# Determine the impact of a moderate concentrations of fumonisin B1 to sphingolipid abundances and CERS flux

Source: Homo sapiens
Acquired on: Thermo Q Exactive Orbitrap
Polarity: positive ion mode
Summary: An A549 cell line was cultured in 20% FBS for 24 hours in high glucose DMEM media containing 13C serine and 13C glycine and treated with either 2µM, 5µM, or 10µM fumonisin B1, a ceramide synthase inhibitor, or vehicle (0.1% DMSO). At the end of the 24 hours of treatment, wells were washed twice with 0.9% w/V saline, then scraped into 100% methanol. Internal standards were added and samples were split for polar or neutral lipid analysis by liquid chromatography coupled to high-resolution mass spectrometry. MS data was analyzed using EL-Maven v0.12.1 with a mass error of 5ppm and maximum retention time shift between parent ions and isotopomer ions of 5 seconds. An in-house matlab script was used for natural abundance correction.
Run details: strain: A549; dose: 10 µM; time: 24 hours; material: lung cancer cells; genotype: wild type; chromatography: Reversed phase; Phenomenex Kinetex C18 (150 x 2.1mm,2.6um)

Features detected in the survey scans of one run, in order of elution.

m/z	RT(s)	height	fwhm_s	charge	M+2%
342.337	630	2.4e5	4	-	-
786.511	630	2.2e5	10	-	-
1401.861	630	2.1e5	4	1	-
927.498	630	1.7e5	6	1	-
786.573	630	1.6e5	4	1	-
623.504	630	1.3e6	5	1	11
900.561	630	1.0e6	5	1	-
883.536	630	3.8e5	3	1	-
1406.815	630	2.7e5	5	1	60
326.342	630	1.7e5	4	-	-
788.261	630	1.3e5	3	-	-
905.517	631	6.1e5	5	1	-
340.358	631	4.1e5	5	1	-
1384.834	631	1.9e5	5	1	65
773.338	631	1.6e5	5	-	-
814.560	631	1.7e5	7	1	-
687.544	632	3.4e5	6	1	-
698.512	632	3.1e5	5	1	-
772.303	632	1.6e5	5	-	-
1716.043	632	1.5e5	3	-	-
1718.054	632	1.2e5	6	-	-
758.287	632	1.5e6	5	1	6
717.555	632	1.2e6	4	1	11
903.498	632	1.1e6	5	1	-
682.460	632	9.6e5	4	1	11
811.524	632	7.3e5	5	1	-
897.490	632	3.9e5	5	1	-
756.311	632	3.8e5	6	1	-
1740.044	632	2.9e5	4	1	79
776.298	632	2.7e5	4	1	-
687.416	632	2.6e5	5	1	-
793.324	632	2.6e5	4	-	-
801.553	632	1.5e5	6	1	-
871.608	632	1.4e5	4	-	-
591.360	632	1.4e5	4	-	-
961.457	632	1.4e5	5	-	-
313.274	632	1.4e5	6	-	-
808.513	632	1.3e5	7	-	-
865.579	632	1.3e5	8	-	-
893.531	633	2.0e5	4	-	-
